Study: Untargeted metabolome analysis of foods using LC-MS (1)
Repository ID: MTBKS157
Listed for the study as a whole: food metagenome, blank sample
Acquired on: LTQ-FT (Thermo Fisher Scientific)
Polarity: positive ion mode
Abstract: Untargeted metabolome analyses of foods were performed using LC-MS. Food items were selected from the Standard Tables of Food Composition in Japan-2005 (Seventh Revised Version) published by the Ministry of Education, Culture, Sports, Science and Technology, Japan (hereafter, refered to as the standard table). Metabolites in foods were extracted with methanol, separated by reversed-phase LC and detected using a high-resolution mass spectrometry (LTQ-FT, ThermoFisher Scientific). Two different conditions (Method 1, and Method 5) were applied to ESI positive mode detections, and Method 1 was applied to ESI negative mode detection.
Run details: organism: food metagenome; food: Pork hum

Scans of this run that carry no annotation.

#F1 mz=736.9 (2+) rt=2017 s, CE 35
strong (>30%): 1001.6
medium (5-30%): 728.0 1002.6 719.2 501.5 337.2 472.3 983.6 373.0 1216.7 678.0 355.0 677.3 989.5 663.4
weak (<5%): 492.5 807.5 984.5 706.3 904.6 550.6 665.5 882.4 454.3 803.4 711.8 444.3 1217.6

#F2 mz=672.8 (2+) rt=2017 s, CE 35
strong (>30%): 1001.6 501.5 664.0 1002.6
medium (5-30%): 655.1 492.3 613.3 492.9 1003.7 551.0 326.1 344.1 502.5 404.6 1088.6 983.6 614.1 601.4 757.3
weak (<5%): 778.1 843.1 600.1 648.1 660.8 989.5 646.2 441.6 656.1

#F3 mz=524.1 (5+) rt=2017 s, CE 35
strong (>30%): 583.1 550.0 1948.5
medium (5-30%): 620.7 437.4 1998.4 465.8 758.5 494.3 432.9 412.7 577.1 425.9 611.6 1992.9 655.3 1946.5 854.6 498.6 759.5 1973.4 871.6 656.0
weak (<5%): 614.9 1999.9 506.9 515.4 658.5

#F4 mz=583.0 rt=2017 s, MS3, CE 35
strong (>30%): 573.7 571.3 540.0 567.7 502.2 550.0 544.2 519.4 506.7 351.6
medium (5-30%): 546.5 526.0 545.3 554.8 565.4 488.9 520.8 514.9 365.8 562.5 568.6 487.5 483.5 477.6 254.4 327.1 524.2
weak (<5%): 183.3

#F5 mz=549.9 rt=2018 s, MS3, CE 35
strong (>30%): 538.3
medium (5-30%): 540.6 493.1 544.0 516.2 517.8 497.8 534.5 344.2 487.6 520.5 429.5 508.6 505.6 541.8
weak (<5%): 519.4

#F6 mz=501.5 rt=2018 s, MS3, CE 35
strong (>30%): 492.4 441.7 395.3 404.5
medium (5-30%): 483.6 427.7 493.0 395.9 419.0 331.3 442.7 345.2 470.6 373.4 448.9 453.1
weak (<5%): 305.0 450.8 335.9 472.6 469.5 428.4 341.9 429.2 447.6

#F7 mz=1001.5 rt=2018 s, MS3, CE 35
strong (>30%): 807.5 983.7 882.6 745.5
medium (5-30%): 939.6 789.4 551.2 727.4 904.5 688.5 617.6 646.3 533.2 452.1 630.4 670.5
weak (<5%): 729.6 500.5 846.6 965.7 652.7 523.4 717.6 759.5 484.1 790.6 660.4 728.4

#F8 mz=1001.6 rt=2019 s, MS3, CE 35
strong (>30%): 983.7 807.6 882.6 745.5
medium (5-30%): 646.4 939.6 518.2 727.4 965.6 688.4 789.5 533.3 966.5 660.6 611.4 500.4
weak (<5%): 551.4 523.6 771.7 717.3 422.5 301.1 670.1 610.4 900.5 864.5 838.5 904.7

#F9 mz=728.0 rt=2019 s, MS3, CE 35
strong (>30%): 492.4 710.3 668.5
medium (5-30%): 677.5 373.8 493.0 679.5 697.0 537.2 484.0 337.2 706.1 646.3 422.4 321.4 542.1 454.3 472.6 621.8
weak (<5%): 707.0 373.1

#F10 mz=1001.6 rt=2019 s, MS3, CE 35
strong (>30%): 983.6 807.6 882.6 939.6
medium (5-30%): 745.7 789.3 688.5 965.6 789.9 700.2 533.8 771.6 646.4 670.6 652.6 763.8 864.5 727.4 660.1
weak (<5%): 921.7 628.3 533.1 334.1 709.7 648.4 599.4 294.6

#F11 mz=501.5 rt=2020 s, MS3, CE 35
strong (>30%): 492.4 493.0 404.4 442.1
medium (5-30%): 395.3 395.9 405.0 427.9 428.6 257.2 457.8 409.4
weak (<5%): 451.1 419.5 373.4 195.3 444.2 379.5 453.4 471.1 345.0 331.1 448.8

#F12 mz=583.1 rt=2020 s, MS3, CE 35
strong (>30%): 571.6 573.7 545.2 550.1 567.9 519.4 520.5 540.6 539.8
medium (5-30%): 507.1 502.6 555.0 483.5 512.8 574.7 511.9 545.8 544.1 521.4 225.9 526.7 550.8 562.6 432.5 558.2 530.8 565.2 383.6

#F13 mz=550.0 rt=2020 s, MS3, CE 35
strong (>30%): 540.8 538.1 493.7 519.6 507.0
medium (5-30%): 538.8 529.0 471.4 544.1 506.0 488.3 445.2 444.0 339.5 534.6 428.3 498.7 379.9 405.9 438.3
weak (<5%): 458.3 157.1 522.4 511.9 413.2 236.9 452.8 509.1

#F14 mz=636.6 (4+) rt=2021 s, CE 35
strong (>30%): 777.2
medium (5-30%): 437.6 621.4 657.8 619.9 739.3 623.8 1979.0 1916.4 814.1 628.1 1886.6 827.2 1895.6 602.6 617.4 1975.5 1922.3 494.9 737.5 1819.0 595.7 705.4 699.9 742.3 627.3 1865.4 1934.3

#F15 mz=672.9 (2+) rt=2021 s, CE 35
strong (>30%): 1001.5 501.4 664.0 1002.7
medium (5-30%): 613.5 492.3 654.9 655.6 502.0 983.6 326.0 1088.5 404.5 493.0 777.5 786.2 599.5 344.1 904.4 741.6 805.0 888.5 550.9 772.2 642.0 395.7 648.6 905.5

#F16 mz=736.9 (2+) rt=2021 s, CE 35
strong (>30%): 1001.6
medium (5-30%): 728.0 719.1 1002.7 983.6 472.2 1216.7 373.1 337.2 501.4 677.5 355.0 989.5
weak (<5%): 492.4 670.5 665.5 454.4 807.5 904.5 720.2 939.8 663.5 725.7 705.9 710.1 831.2 1100.6 1217.6

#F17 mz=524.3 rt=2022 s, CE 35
strong (>30%): 437.1 498.7 412.6 465.3 425.9 437.8 466.1 515.2 494.3 508.6
medium (5-30%): 432.6 491.9 504.3 422.2 427.9 380.1 422.8 492.9 426.5 489.4 516.3 428.5 507.0 430.4 463.2 510.4 461.2 456.2

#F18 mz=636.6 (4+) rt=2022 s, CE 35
strong (>30%): 777.1 1977.5 1964.2 1991.1 437.5 657.6
medium (5-30%): 619.9 814.2 827.1 739.1 621.0 628.0 623.8 602.6 1944.3 771.3 1973.7 696.0 597.9 1994.0 737.3 494.8 810.5 1947.1 1870.6 765.0 600.9 617.1

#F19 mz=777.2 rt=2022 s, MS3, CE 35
strong (>30%): 765.0 696.1 732.9 722.3 715.8 765.7 550.8 595.7 728.4 582.5 672.2 688.0 700.4
medium (5-30%): 640.5 692.8 708.3 359.1 684.2 507.9 437.3 737.5 745.5 656.4 570.6 491.8 281.3 756.8 644.7

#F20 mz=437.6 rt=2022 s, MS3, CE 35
strong (>30%): 428.4 373.1 360.4
medium (5-30%): 363.8 378.0 397.4 346.4 355.0 429.1 295.2 407.0
weak (<5%): 369.2 201.2

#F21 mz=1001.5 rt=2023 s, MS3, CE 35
strong (>30%): 983.6 807.5 882.6 745.5 646.5 688.3
medium (5-30%): 789.7 551.5 533.5 727.3 670.2 904.7 865.4 500.5 984.5 729.5 652.3 921.4 687.5 518.3 660.6 419.6 808.2 628.4 401.1 611.3 965.5 854.7

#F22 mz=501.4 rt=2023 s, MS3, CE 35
strong (>30%): 492.4 404.5 441.9 427.7
medium (5-30%): 450.9 493.0 395.1 393.2 386.3 428.4 470.3 335.7 433.0 471.0 453.0 239.0
weak (<5%): 466.5 461.2 199.9 395.9

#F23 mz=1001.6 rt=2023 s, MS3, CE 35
strong (>30%): 807.5 983.5 882.6 745.4
medium (5-30%): 939.6 551.2 965.6 688.3 789.3 646.5 727.3 670.4 452.2 660.4 864.7
weak (<5%): 854.6 904.5 900.5 966.8 703.2 921.3 534.5 699.7 728.4 671.4 518.3 771.6 542.4

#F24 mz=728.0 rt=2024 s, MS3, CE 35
strong (>30%): 719.2 626.0 710.2 492.8 706.9
medium (5-30%): 253.8 483.4 563.0

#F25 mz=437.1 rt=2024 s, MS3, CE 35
strong (>30%): 425.9 412.7
medium (5-30%): 401.5 427.9 391.2 228.4 198.8 175.2 322.5 406.3 420.0 211.0
weak (<5%): 288.2 165.0 428.5 229.1 357.1 355.4

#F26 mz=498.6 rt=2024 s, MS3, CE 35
strong (>30%): 454.6 483.1 489.2 459.8 461.8 486.9 371.5 453.3 477.8
medium (5-30%): 189.6 266.6 351.4 455.6 418.6 457.1 476.6 365.5 226.2

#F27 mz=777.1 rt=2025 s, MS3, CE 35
strong (>30%): 765.4 644.8 494.8 672.5 727.0
medium (5-30%): 731.9 696.7 657.9 725.4 756.7 739.3 627.0 444.3 691.0 417.5 552.3 244.3 547.4 584.6 397.0 474.3 584.0 729.2 438.2 226.2 472.7 693.4 535.7

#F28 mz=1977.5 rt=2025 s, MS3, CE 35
strong (>30%): 1938.0 1966.0 1921.0 1913.2 1793.0 1952.0 1826.9 1902.3 1972.9 1936.7 1974.3
medium (5-30%): 1817.7 1892.1 1914.2 1916.2 1900.0 1928.1 1967.5 1948.7 1790.7 1975.2 1935.3 1858.8 1872.0 1830.6 1964.5 1968.7 1944.8

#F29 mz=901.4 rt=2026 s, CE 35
strong (>30%): 795.4 794.5 812.4
medium (5-30%): 883.5 695.3 889.2 713.4 696.4 385.2 777.4 796.6 678.2 884.3 849.4 776.5 787.3 865.5 824.2
weak (<5%): 784.4 665.4 866.5 686.4 669.3 837.4 482.3 889.9 851.5 597.3

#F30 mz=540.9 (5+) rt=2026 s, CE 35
strong (>30%): 602.3 672.4 585.9 504.6
medium (5-30%): 452.0 1958.8 530.4 531.6 344.3 511.1 1982.6 590.3 825.4 1969.8 603.2 491.4 431.5
weak (<5%): 614.2 667.3 687.3 1989.7 1994.6 1975.7 529.4 449.3 902.6 669.1 628.4

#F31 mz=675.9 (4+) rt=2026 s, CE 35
strong (>30%): 725.0 902.8 602.3 662.7 719.1 1994.1
medium (5-30%): 786.6 837.5 849.5 618.6 706.0 843.7 1980.5 903.7 1979.0 531.6 614.1 761.7 787.3 1974.1 1007.8 930.4 1968.3 1989.8 1999.5 767.8 511.2 585.9

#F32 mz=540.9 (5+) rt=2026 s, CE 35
strong (>30%): 602.4 672.4 585.9 504.7
medium (5-30%): 452.3 1972.7 1970.1 1989.6 1998.1 344.2 1950.4 1917.6 1900.7 531.2 687.4 511.2 491.4 673.3 1990.5 590.4 530.1 1999.5 652.8 1867.0
weak (<5%): 507.9 531.9 440.2 603.4

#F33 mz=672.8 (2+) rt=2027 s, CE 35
strong (>30%): 1001.5 501.4 663.9 655.0 1002.7
medium (5-30%): 613.6 492.3 983.6 664.6 1088.6 787.1 326.1 441.8 642.2 786.3 492.9 550.8 772.7 344.3 646.2 404.3 428.0 888.7 777.4 607.0 751.2 653.8 701.1

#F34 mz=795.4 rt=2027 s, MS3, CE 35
strong (>30%): 777.5 648.2 696.3 620.4 767.5
medium (5-30%): 653.5 749.1 776.5 666.4 549.2 597.6 569.4 759.4 749.7 452.1 581.2 750.5 470.4 371.2 425.6 678.0 469.8 407.3 598.8 652.2 634.3 554.4 551.5

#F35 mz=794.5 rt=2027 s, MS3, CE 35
strong (>30%): 776.6 777.4
medium (5-30%): 759.5 750.3 766.5 370.3 620.4 695.2 749.4 648.0 750.9 524.0 748.4 731.6 678.4 649.4 499.4 666.5 665.2 496.3
weak (<5%): 661.7 598.5 696.2 407.2 452.7 266.1 321.0 378.5

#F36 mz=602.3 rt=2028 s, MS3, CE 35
strong (>30%): 590.7 531.5 550.9 525.4 519.8
medium (5-30%): 213.1 581.5 552.2 494.0 326.1 540.6 557.0 495.3 582.2 327.4 533.0
weak (<5%): 439.2

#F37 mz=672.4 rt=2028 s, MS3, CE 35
strong (>30%): 602.3
medium (5-30%): 531.3 267.0 550.9 639.7
weak (<5%): 626.5 211.0 614.7 609.6 598.3 302.6 621.1

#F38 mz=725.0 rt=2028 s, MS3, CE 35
strong (>30%): 672.3
medium (5-30%): 602.1
weak (<5%): 667.0 679.5 596.0 673.4 697.7 677.1 710.9 626.7 427.1 713.2

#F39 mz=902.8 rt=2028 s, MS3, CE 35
strong (>30%): 825.2 796.6 787.5
medium (5-30%): 797.5 778.7 825.9 884.8 753.3 728.1 655.7 606.4 816.7 882.3 835.0 788.1 615.7
weak (<5%): 722.9 513.5 718.9 515.5 761.4 423.2 638.1 719.5 885.4

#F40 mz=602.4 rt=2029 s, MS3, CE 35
strong (>30%): 531.5 590.4
medium (5-30%): 526.0 532.3 581.7 550.7 556.4 341.4 480.1 212.9 584.3 326.1 519.5 552.4
weak (<5%): 577.3 553.5 257.5 585.1

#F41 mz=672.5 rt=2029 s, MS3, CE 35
strong (>30%): 602.3
medium (5-30%): 590.2 531.4 658.5
weak (<5%): 608.1 550.9

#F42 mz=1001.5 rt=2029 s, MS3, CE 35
strong (>30%): 807.5 983.5 789.5 745.5
medium (5-30%): 939.7 688.7 500.3 728.0 882.3 710.3 646.5 590.6 771.2 727.3 904.5 864.4 551.3 678.9
weak (<5%): 984.5 665.6 301.2 529.1 854.5 561.3 820.2 956.5 611.4 431.4

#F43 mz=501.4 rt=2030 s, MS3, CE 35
strong (>30%): 492.4 441.9 404.5
medium (5-30%): 493.0 450.9 395.3 428.3 427.7 483.3
weak (<5%): 345.1 239.2 446.8 419.6 449.1 471.2

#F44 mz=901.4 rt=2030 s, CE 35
strong (>30%): 795.5 812.4 794.4
medium (5-30%): 883.5 889.1 713.4 695.4 696.4 796.5 385.3 877.3 824.8 797.3 777.4 889.9 849.5 776.5
weak (<5%): 837.6 669.2 597.5 825.9 470.3 517.3 828.5 885.9 549.1 685.6 891.9

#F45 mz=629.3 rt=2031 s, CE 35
strong (>30%): 540.3
medium (5-30%): 385.3 441.1 611.4 522.3
weak (<5%): 610.7 413.2 423.3 512.2 595.8

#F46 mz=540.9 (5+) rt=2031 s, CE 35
strong (>30%): 672.2 602.2 585.8 504.5
medium (5-30%): 452.1 530.4 1952.8 1996.2 491.6 614.1 1945.4 449.3 667.4 628.2 531.5 1930.5 511.3 1937.0 1940.0 1979.3 825.0 344.1 1977.5 335.3
weak (<5%): 440.2 576.1 508.1 632.8

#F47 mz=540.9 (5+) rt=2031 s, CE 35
strong (>30%): 602.3 672.4 585.9 504.7
medium (5-30%): 452.0 614.1 530.0 531.5 511.2 1954.2 687.5 344.1 491.7 825.3 571.6 669.4 528.7
weak (<5%): 618.7 440.5 449.3 590.3 673.9 1925.8 383.9 417.1 308.1 626.3 744.1

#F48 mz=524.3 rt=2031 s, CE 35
strong (>30%): 465.6 437.3 508.7 498.5 494.4 433.0 515.3
medium (5-30%): 491.8 412.7 511.4 422.4 463.1 426.1 436.5 504.1 432.3 458.7 430.4 288.3 488.8 438.1 428.0 506.7 512.5 513.4 505.8 467.1 369.5

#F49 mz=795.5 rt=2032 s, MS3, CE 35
strong (>30%): 777.4 648.4 620.4 767.4 666.4
medium (5-30%): 696.5 569.6 599.5 653.1 602.6 470.3 760.0 407.0 549.6 678.2 661.4 591.0 653.8 452.0 371.0 680.3 733.5
weak (<5%): 750.4 579.6 387.8 500.3 749.6 630.4

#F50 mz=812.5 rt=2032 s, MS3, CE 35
strong (>30%): 795.5 794.3
medium (5-30%): 580.2 597.4 574.0 268.1 581.3 637.4 647.6 677.3 648.2 683.5 498.5 401.2 776.6 678.3 487.2
weak (<5%): 698.8 777.3 784.3 301.2 388.2 616.4 696.2 520.9 728.9 353.2

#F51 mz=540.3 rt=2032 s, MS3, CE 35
strong (>30%): 441.3 393.1 522.3 512.3 365.2
medium (5-30%): 411.4 407.1 379.1 425.4 296.1 494.3 380.1 467.1 314.2 423.3 324.2 344.1 282.1
weak (<5%): 504.2 308.1 413.2 449.0 398.2 342.3 169.1 476.3 227.1 471.3
